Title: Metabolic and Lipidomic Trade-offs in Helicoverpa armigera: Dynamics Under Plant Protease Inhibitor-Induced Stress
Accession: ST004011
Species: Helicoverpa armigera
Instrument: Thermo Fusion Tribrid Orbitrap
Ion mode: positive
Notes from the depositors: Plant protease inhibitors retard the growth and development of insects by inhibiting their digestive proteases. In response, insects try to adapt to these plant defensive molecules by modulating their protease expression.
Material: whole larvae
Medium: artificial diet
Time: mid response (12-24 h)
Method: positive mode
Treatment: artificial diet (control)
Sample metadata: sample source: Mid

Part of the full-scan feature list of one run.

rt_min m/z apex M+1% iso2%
6.04 606.4686 7.0e4 - -
6.04 921.4836 6.2e4 - -
6.04 854.5479 5.9e4 - -
6.04 767.5115 5.3e4 69 -
6.04 806.5486 4.8e4 - -
6.04 523.1542 4.5e4 - -
6.04 725.5040 4.3e4 - -
6.08 408.3057 1.1e6 22 -
6.08 562.4795 1.0e6 35 6
6.08 468.3418 2.7e5 21 -
6.08 532.4328 1.0e5 - -
6.08 833.5689 9.0e4 - -
6.08 311.1832 8.6e4 - -
6.08 362.3006 8.1e4 - -
6.08 266.1708 7.6e4 - -
6.08 557.4102 6.4e4 66 -
6.08 625.3608 5.3e4 - -
6.08 250.1760 4.8e4 - -
6.08 406.2900 4.6e4 - -
6.08 270.2409 4.6e4 - -
6.08 490.3236 4.5e4 - -
6.11 730.4845 4.3e5 42 14
6.11 834.5212 9.4e4 - -
6.14 735.4399 1.3e5 49 -
6.14 510.3885 6.0e4 - -
6.14 656.5071 5.7e4 - -
6.14 609.4692 5.5e4 - -
6.14 492.3416 4.4e4 - -
6.17 538.3833 1.6e5 26 -
6.17 494.4017 4.2e4 - -
6.20 651.4168 1.0e5 - -
6.20 652.5108 9.2e4 40 -
6.20 386.3966 5.3e4 - -
6.20 513.3837 4.8e4 70 -
6.23 721.5318 1.8e5 48 -
6.23 615.4563 1.3e5 49 -
6.23 575.4637 1.3e5 42 -
6.23 790.5555 8.1e4 48 -
6.23 395.3491 7.0e4 - -
6.23 635.4221 4.2e4 - -
6.29 409.4125 2.2e5 25 -
6.29 480.4381 4.5e4 - -
6.32 836.5364 4.7e5 47 12
6.32 372.3447 2.1e5 19 -
6.32 394.3266 1.5e5 24 -
6.32 635.4826 1.0e5 37 -
6.32 411.3054 9.4e4 22 -
6.32 398.4329 8.1e4 - -
6.32 661.4613 6.0e4 59 -
6.32 491.3705 5.5e4 - -
6.32 595.4899 4.8e4 - -
6.32 326.3031 4.3e4 - -
6.35 442.4225 9.7e4 29 -
6.39 421.3438 1.1e6 32 5
6.39 439.3542 4.9e5 35 6
6.39 310.3083 9.9e4 25 -
6.39 226.9500 8.2e4 - -
6.39 546.4123 7.4e4 - -
6.39 409.3438 7.1e4 - -
6.39 551.3674 6.7e4 42 -
6.39 403.3333 5.7e4 - -
6.39 387.3014 5.7e4 - -
6.39 357.3127 5.4e4 - -
6.39 381.3127 4.8e4 - -
6.42 544.4327 6.7e5 29 -
6.42 537.3309 2.5e5 40 -
6.42 543.4124 2.1e5 37 -
6.42 517.3639 1.2e5 27 -
6.42 429.4023 7.2e4 31 -
6.42 334.3081 6.0e4 - -
6.42 395.2742 5.8e4 - -
6.42 339.3024 5.6e4 - -
6.42 530.4172 4.8e4 - -
6.42 523.2669 4.4e4 - -
6.45 518.3114 3.5e5 29 -
6.45 431.3815 2.9e5 26 -
6.45 409.2898 2.8e5 22 -
6.45 816.5615 1.9e5 - -
6.45 424.2797 1.5e5 25 -
6.45 362.3006 7.8e4 31 -
6.45 545.2488 4.9e4 - -
6.48 455.3315 1.9e5 26 -
6.48 430.3612 1.7e5 28 -
6.48 453.3271 1.0e5 24 -
6.48 852.5313 9.4e4 53 -
6.48 266.1708 7.3e4 - -
6.48 686.4588 7.1e4 - -
6.48 424.8940 6.7e4 - -
6.48 340.3915 5.4e4 - -
6.51 367.2794 4.8e4 - -
6.54 830.5493 6.6e5 49 -
6.54 422.3005 5.5e4 - -
6.57 537.3881 4.1e5 40 5
6.57 560.4640 1.6e5 41 -
6.57 553.3620 8.6e4 36 -
6.57 559.4435 6.2e4 - -
6.57 634.8723 5.2e4 - -
6.60 565.3611 1.0e6 31 5
6.60 543.3793 2.8e5 35 -
6.60 413.3168 1.4e5 - -
6.60 581.3349 9.1e4 29 -
6.60 637.3016 5.9e4 31 -
6.60 624.8436 4.7e4 - -
6.63 328.3187 2.6e5 20 -
6.63 325.3079 1.9e5 29 -
6.63 566.8852 7.1e4 - -
6.63 556.5267 6.8e4 76 -
6.63 488.8694 5.9e4 - -
6.63 654.3281 5.3e4 29 -
6.63 702.8595 4.2e4 - -
6.66 430.9110 1.5e5 8 -
6.66 351.3233 9.2e4 27 -
6.66 498.8980 8.4e4 - -
6.66 492.8811 4.7e4 - -
6.69 724.5512 7.8e4 - -
6.69 293.2455 6.8e4 22 -
6.78 549.3154 2.4e5 - -
6.78 579.2667 1.1e5 29 -
6.78 572.3910 1.0e5 37 -
6.78 715.2410 5.5e4 - -
6.78 565.2893 4.8e4 - -
6.78 571.3706 4.8e4 51 -
6.78 685.4609 4.5e4 - -
6.81 511.2796 2.0e5 31 -
6.81 647.2534 1.4e5 30 -
6.81 687.4765 9.6e4 - -
6.81 671.4818 8.7e4 - -
6.81 828.5569 6.6e4 57 -
6.81 478.4069 6.0e4 - -
6.84 527.3335 8.7e5 34 6
6.84 836.5364 6.8e5 49 -
6.84 415.3390 6.1e5 24 -
6.84 450.3759 4.6e5 22 -
6.84 471.3052 2.6e5 24 -
6.84 642.2974 1.2e5 34 -
6.84 680.5054 4.7e4 - -
6.84 904.5232 4.6e4 - -
6.87 433.3495 2.3e5 23 -
6.87 723.5478 1.7e5 - -
6.87 396.3445 1.3e5 30 -
6.87 745.5312 1.1e5 36 -
6.87 794.4901 5.7e4 80 -
6.87 418.3264 5.1e4 - -
6.90 725.5031 1.1e6 42 8
6.90 812.5388 1.1e6 45 -
6.90 923.4993 6.1e5 48 -
6.90 613.4402 5.1e5 36 -
6.90 685.5111 4.5e5 42 8
6.90 747.4849 4.1e5 49 10
6.90 834.5207 3.5e5 52 -
6.90 523.3184 2.8e5 27 -
6.90 557.4530 2.6e5 48 -
6.90 940.5257 2.4e5 - -
6.90 591.4583 2.4e5 41 -
6.90 682.5213 2.3e5 35 -
6.90 284.2928 2.1e5 22 -
6.90 576.4670 1.8e5 - -
6.90 635.4222 1.8e5 46 -
6.90 478.3834 1.5e5 21 -
6.90 852.5310 1.5e5 45 -
6.90 772.5084 1.5e5 50 -
6.90 440.3082 1.5e5 24 -
6.90 945.4812 1.4e5 42 -
6.90 689.4924 1.4e5 51 -
6.90 542.3183 1.3e5 - -
6.90 631.4508 1.3e5 - -
6.90 522.3521 1.2e5 - -
6.90 549.3728 1.1e5 34 -
6.90 770.4923 1.0e5 45 -
6.90 967.4630 1.0e5 46 -
6.90 373.2300 9.6e4 - -
6.90 523.3566 9.5e4 - -
6.90 365.1030 9.5e4 - -
6.90 613.4790 9.4e4 - -
6.90 420.8823 8.8e4 - -
6.90 629.4740 8.5e4 47 -
6.90 544.4174 8.0e4 - -
6.90 428.3819 7.2e4 - -
6.90 482.4172 7.1e4 - -
6.90 767.5116 7.0e4 72 -
6.90 537.2952 6.8e4 37 -
6.90 653.4326 6.2e4 - -
6.90 571.3548 6.1e4 - -
6.90 743.5145 6.0e4 - -
6.90 806.5641 5.0e4 - -
6.90 816.4736 4.7e4 - -
6.90 545.3385 4.7e4 - -
6.90 706.5407 4.6e4 - -
6.90 630.4540 4.6e4 - -
6.93 384.3446 5.6e5 - -
6.93 615.4561 5.2e5 41 -
6.93 608.4848 4.9e5 40 -
6.93 573.4479 2.9e5 40 -
6.93 637.4380 1.8e5 38 -
6.93 624.4796 1.2e5 - -
6.93 362.9239 1.0e5 - -
6.93 312.3240 6.5e4 - -
6.93 727.5195 6.0e4 - -
6.93 339.1519 5.6e4 - -
6.93 669.4665 5.4e4 - -
6.93 635.4827 5.3e4 43 -
6.96 500.4642 5.5e5 32 -
6.96 603.3470 7.0e4 - -
6.96 399.2456 5.8e4 - -
6.99 747.5290 5.6e4 98 -
7.02 426.4643 1.6e5 38 -
7.02 510.3525 7.7e4 - -
7.02 726.0184 7.3e4 - -
7.02 636.5157 5.3e4 - -
7.02 786.5240 5.3e4 70 -
7.02 899.5239 4.6e4 63 -
7.05 457.2840 1.4e5 33 -
7.05 894.5681 6.0e4 56 -
7.08 552.3991 5.7e5 31 -
7.08 635.4958 4.4e4 - -
7.11 651.4906 1.9e5 38 -
7.11 878.5729 1.6e5 59 -
7.11 906.5396 1.2e5 60 -
7.11 544.3599 9.8e4 45 -
7.11 703.5040 7.2e4 87 -
7.14 406.3265 9.0e5 25 -
7.14 617.4717 4.7e5 34 -
7.14 577.4794 4.0e5 39 10
7.14 574.3810 3.6e5 35 -
7.14 461.3708 2.4e5 24 -
7.14 385.3480 2.0e5 - -
7.14 673.4727 1.7e5 50 -
7.14 941.5291 1.3e5 - -
7.14 628.5110 1.3e5 37 -
7.14 407.3645 1.1e5 - -
7.14 365.3389 1.1e5 - -
7.14 550.3189 1.0e5 - -
7.14 695.4543 1.0e5 - -
7.14 883.5282 1.0e5 62 -
7.14 855.6420 1.0e5 42 -
7.14 675.4899 1.0e5 - -
7.14 554.5110 1.0e5 - -
7.14 804.5486 9.3e4 - -
7.14 747.5456 9.0e4 - -
7.14 630.4385 8.8e4 - -
7.14 357.2987 8.8e4 - -
7.14 405.3313 8.6e4 - -
7.14 989.4449 8.4e4 - -
7.14 612.5171 8.0e4 39 -
7.14 544.3346 7.3e4 - -
7.14 632.4544 6.3e4 - -
7.14 465.3672 6.2e4 - -
7.14 611.4243 6.2e4 - -
7.14 759.4976 6.0e4 - -
7.14 379.2455 5.9e4 - -
7.14 538.3834 5.8e4 - -
7.14 352.8952 5.7e4 - -
7.14 328.8318 5.6e4 - -
7.14 651.4169 5.2e4 - -
7.14 306.8500 5.2e4 - -
7.14 725.5638 4.9e4 - -
7.14 578.4146 4.9e4 - -
7.14 643.4507 4.7e4 - -
7.14 600.3962 4.7e4 - -
7.14 543.3216 4.6e4 - -
7.14 517.4699 4.4e4 - -
7.14 419.3473 4.3e4 - -
7.17 507.3026 2.6e5 37 -
7.17 310.3083 2.6e5 27 -
7.17 275.2351 2.1e5 18 -
7.17 434.3421 1.6e5 - -
7.17 434.3767 1.4e5 - -
7.17 719.5146 1.3e5 40 -
7.17 626.4956 1.3e5 - -
7.17 269.2246 1.0e5 - -
7.17 639.4536 1.0e5 36 -
7.17 741.4961 1.0e5 - -
7.17 329.3180 9.1e4 - -
7.17 655.4487 8.7e4 - -
7.17 259.2403 8.5e4 - -
7.17 796.5064 7.5e4 48 -
7.17 681.4922 7.5e4 128 -
7.17 255.2090 6.2e4 - -
7.17 723.4864 6.2e4 - -
7.17 595.4902 5.9e4 - -
7.17 425.3753 5.4e4 - -
7.17 297.2557 5.2e4 - -
7.17 397.3650 5.1e4 - -
7.20 374.3392 1.1e6 27 -
7.20 462.3911 9.0e5 34 -
7.20 633.4665 3.8e5 38 -
7.20 818.5269 3.2e5 55 -
7.20 271.2402 3.0e5 - -
7.20 299.2713 2.6e5 26 -
7.20 257.2246 2.1e5 - -
7.20 283.2401 2.1e5 28 -
7.20 701.5043 1.5e5 49 -
7.20 456.4571 1.4e5 - -
7.20 301.2506 1.3e5 - -
7.20 971.5800 1.2e5 74 -
7.20 629.4350 1.1e5 - -
7.20 261.2195 8.9e4 - -
7.20 313.2868 7.9e4 - -
7.20 229.1935 7.7e4 - -
7.20 563.4250 7.7e4 - -
7.20 243.2091 6.7e4 - -
7.20 327.3025 6.6e4 - -
7.20 607.4520 6.3e4 - -
7.20 589.4416 6.1e4 - -
7.20 456.4627 5.9e4 - -
7.20 356.3501 5.0e4 - -
7.20 792.4740 4.5e4 - -
7.20 693.5008 4.4e4 - -
7.23 796.5443 1.2e6 50 -
7.23 558.4334 3.4e5 28 29
7.23 679.5222 2.8e5 54 -
7.23 525.2953 2.7e5 33 -
7.23 966.6247 2.6e5 62 23
7.23 638.4953 2.3e5 - -
7.23 659.4779 1.6e5 54 -
7.23 637.4646 1.6e5 63 -
7.23 745.5308 1.3e5 54 -
7.23 593.2825 1.2e5 - -
7.23 699.4883 1.1e5 36 -
7.23 582.4693 8.1e4 - -
7.23 273.2195 5.7e4 - -
7.23 595.4301 4.8e4 - -
7.23 905.4883 4.7e4 - -
7.23 817.5153 4.6e4 - -
7.23 778.5338 4.6e4 - -
7.23 342.3343 4.6e4 - -
7.26 478.4201 7.5e5 31 -
7.26 790.5549 5.7e5 55 -
7.26 677.5061 2.8e5 39 -
7.26 723.5479 2.6e5 47 -
7.26 774.5239 1.8e5 47 -
7.26 450.2856 9.6e4 - -
7.26 748.5081 8.1e4 46 -
7.26 754.5423 5.3e4 - -
7.29 443.2653 1.4e5 - -
7.29 511.2523 1.1e5 28 -
7.29 627.4990 5.4e4 - -
7.29 883.6020 4.6e4 - -
7.32 359.3132 5.4e5 21 -
7.32 794.5286 4.5e5 54 -
7.32 341.3028 4.3e5 18 -
7.32 593.4741 2.2e5 - -
7.32 397.2689 2.0e5 21 -
7.32 437.3385 1.1e5 27 -
7.32 376.3397 1.1e5 - -
7.32 639.4989 9.6e4 - -
7.32 752.4820 7.5e4 52 -
7.32 707.5535 7.0e4 63 -
7.32 736.4872 5.5e4 - -
7.32 874.7812 5.3e4 - -
7.36 756.5583 1.6e5 41 -
7.36 648.3858 8.8e4 - -
7.36 615.9533 7.1e4 - -
7.36 801.5715 6.6e4 - -
7.39 449.2822 4.3e5 - -
7.39 697.5321 1.4e5 50 -
7.39 579.2394 6.7e4 - -
7.39 747.5321 4.9e4 - -
7.39 828.5319 4.9e4 - -
7.42 806.5491 2.6e5 47 -
7.42 593.4385 1.1e5 85 -
7.42 537.2953 4.2e4 - -
7.45 780.5491 2.1e5 47 -
7.45 571.4252 1.6e5 51 -
7.45 594.4777 9.3e4 - -
7.45 761.5134 8.6e4 48 -
7.45 606.4685 6.0e4 - -
7.45 585.4268 5.3e4 - -
7.48 832.5649 7.6e5 50 15
7.48 336.3238 2.6e5 26 -
7.48 670.5214 1.6e5 43 -
7.48 358.3061 1.5e5 - -
7.48 684.5369 1.2e5 52 -
7.48 482.4537 1.1e5 42 -
7.48 948.6140 9.1e4 45 -
7.48 720.5730 4.4e4 - -
7.48 333.1650 4.3e4 - -
7.51 725.5032 5.5e5 47 -
7.51 549.4125 1.4e5 58 -
7.51 747.4847 1.1e5 41 -
7.51 377.3386 9.4e4 - -
7.51 414.3550 7.5e4 - -
7.51 423.2825 6.4e4 - -
7.51 607.4636 5.9e4 - -
7.51 395.3858 4.4e4 - -
7.54 854.5468 1.4e5 41 -
7.54 559.4688 9.1e4 35 -
7.54 790.5191 5.6e4 - -
7.54 429.4024 5.2e4 - -
7.54 440.4069 4.6e4 - -
7.57 615.4558 7.4e5 39 5
7.57 590.5107 2.6e5 42 -
7.57 788.5392 1.9e5 51 -
7.57 527.3995 9.7e4 60 -
7.57 638.5313 7.8e4 36 -
7.57 675.4761 6.1e4 - -
7.57 423.3806 4.8e4 - -
7.57 653.5062 4.7e4 - -
7.57 653.5307 4.3e4 - -
7.60 820.5431 1.2e5 - -
